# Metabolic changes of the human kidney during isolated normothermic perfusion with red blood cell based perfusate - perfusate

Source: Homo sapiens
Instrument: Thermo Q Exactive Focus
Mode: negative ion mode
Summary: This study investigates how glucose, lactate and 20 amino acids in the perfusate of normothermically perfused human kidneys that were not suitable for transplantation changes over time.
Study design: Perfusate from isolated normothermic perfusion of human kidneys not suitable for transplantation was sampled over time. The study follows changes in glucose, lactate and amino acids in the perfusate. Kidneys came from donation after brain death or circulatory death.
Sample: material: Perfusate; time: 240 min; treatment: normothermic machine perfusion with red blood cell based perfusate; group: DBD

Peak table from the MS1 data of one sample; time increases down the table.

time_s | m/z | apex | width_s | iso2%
523 | 175.064 | 7.6e4 | 25 | -
523 | 219.077 | 3.6e4 | 27 | -
525 | 370.060 | 6.3e4 | 59 | -
525 | 186.017 | 3.4e4 | 27 | -
525 | 134.973 | 3.3e4 | 54 | -
527 | 119.069 | 3.4e4 | 14 | -
527 | 140.986 | 8.6e4 | 10 | -
528 | 119.001 | 3.3e4 | 7 | -
532 | 201.113 | 4.0e4 | 18 | -
532 | 116.050 | 3.4e4 | 13 | -
532 | 225.065 | 6.0e4 | 14 | -
533 | 144.045 | 5.7e4 | 19 | -
533 | 96.986 | 5.8e4 | 17 | -
534 | 299.070 | 6.6e4 | 14 | -
535 | 119.070 | 3.2e4 | 6 | -
535 | 490.168 | 7.4e4 | 12 | -
535 | 364.055 | 3.2e4 | 43 | -
535 | 287.081 | 8.4e4 | 80 | -
536 | 136.863 | 2.6e5 | 145 | -
536 | 285.085 | 6.6e4 | 13 | -
536 | 119.001 | 3.2e4 | 5 | -
536 | 306.130 | 5.1e4 | 37 | -
536 | 138.860 | 3.7e4 | 102 | -
538 | 158.061 | 9.6e4 | 14 | -
539 | 162.077 | 3.5e4 | 15 | -
540 | 178.072 | 4.2e4 | 19 | -
540 | 171.077 | 4.6e4 | 27 | -
540 | 151.043 | 3.3e4 | 40 | -
540 | 123.027 | 3.1e4 | 60 | -
541 | 130.042 | 5.1e4 | 10 | -
541 | 174.060 | 4.2e4 | 26 | -
542 | 119.000 | 3.7e4 | 10 | -
543 | 154.965 | 1.8e5 | 11 | -
544 | 243.135 | 7.5e4 | 51 | -
544 | 167.021 | 4.0e4 | 55 | -
544 | 214.022 | 6.7e4 | 54 | -
545 | 247.969 | 4.1e4 | 14 | -
545 | 330.122 | 3.8e4 | 17 | -
545 | 244.031 | 7.0e4 | 17 | -
545 | 233.021 | 6.8e4 | 11 | -
545 | 188.036 | 4.6e4 | 18 | -
546 | 140.986 | 9.6e4 | 11 | -
546 | 119.070 | 3.3e4 | 3 | -
547 | 230.047 | 8.4e4 | 13 | -
547 | 435.130 | 3.8e4 | 15 | -
547 | 157.976 | 5.0e4 | 127 | -
547 | 434.115 | 3.0e4 | 14 | -
548 | 339.093 | 5.8e4 | 21 | -
548 | 96.986 | 5.6e4 | 7 | -
548 | 232.026 | 3.0e4 | 12 | -
549 | 153.992 | 4.3e4 | 315 | -
550 | 119.001 | 3.6e4 | 5 | -
551 | 119.069 | 3.9e4 | 23 | -
552 | 140.986 | 9.4e4 | 6 | -
552 | 118.999 | 3.8e4 | 10 | -
553 | 292.115 | 8.9e4 | 30 | -
555 | 126.905 | 4.5e4 | 59 | -
556 | 375.070 | 3.2e4 | 20 | -
557 | 140.986 | 9.3e4 | 7 | -
558 | 185.056 | 1.2e5 | 14 | -
558 | 209.041 | 3.6e4 | 31 | -
559 | 402.089 | 9.2e4 | 20 | -
559 | 119.070 | 3.4e4 | 11 | -
562 | 833.883 | 2.9e5 | 32 | -
562 | 91.031 | 2.4e5 | 8 | -
562 | 96.986 | 5.7e4 | 30 | -
562 | 149.047 | 2.9e4 | 5 | -
563 | 218.103 | 5.1e4 | 22 | -
563 | 834.887 | 6.9e4 | 32 | -
564 | 119.069 | 4.0e4 | 3 | -
565 | 140.986 | 8.6e4 | 2 | -
567 | 247.050 | 1.6e5 | 16 | -
567 | 140.986 | 9.3e4 | 3 | -
568 | 384.125 | 5.2e4 | 10 | -
568 | 220.971 | 7.2e4 | 90 | -
568 | 238.025 | 6.8e4 | 17 | -
568 | 236.002 | 5.4e4 | 13 | -
568 | 248.053 | 3.5e4 | 17 | -
568 | 361.140 | 3.2e4 | 10 | -
569 | 383.122 | 2.3e5 | 12 | -
569 | 202.048 | 1.4e5 | 19 | -
569 | 403.157 | 4.7e4 | 17 | -
569 | 198.074 | 1.4e5 | 19 | -
569 | 163.040 | 8.7e4 | 16 | -
570 | 91.031 | 2.4e5 | 23 | -
570 | 131.037 | 2.0e5 | 15 | -
570 | 140.986 | 9.7e4 | 3 | -
570 | 212.060 | 5.6e4 | 15 | -
570 | 182.070 | 5.5e4 | 14 | -
570 | 148.040 | 4.0e4 | 16 | -
570 | 142.975 | 3.0e4 | 20 | -
570 | 276.054 | 1.5e5 | 15 | -
570 | 132.045 | 4.8e4 | 16 | -
570 | 119.001 | 3.6e4 | 8 | -
570 | 366.068 | 3.0e4 | 10 | -
570 | 279.992 | 5.7e4 | 13 | -
571 | 117.075 | 2.5e5 | 19 | -
571 | 225.051 | 7.4e4 | 13 | -
571 | 489.134 | 5.4e4 | 17 | -
571 | 284.051 | 4.2e4 | 19 | -
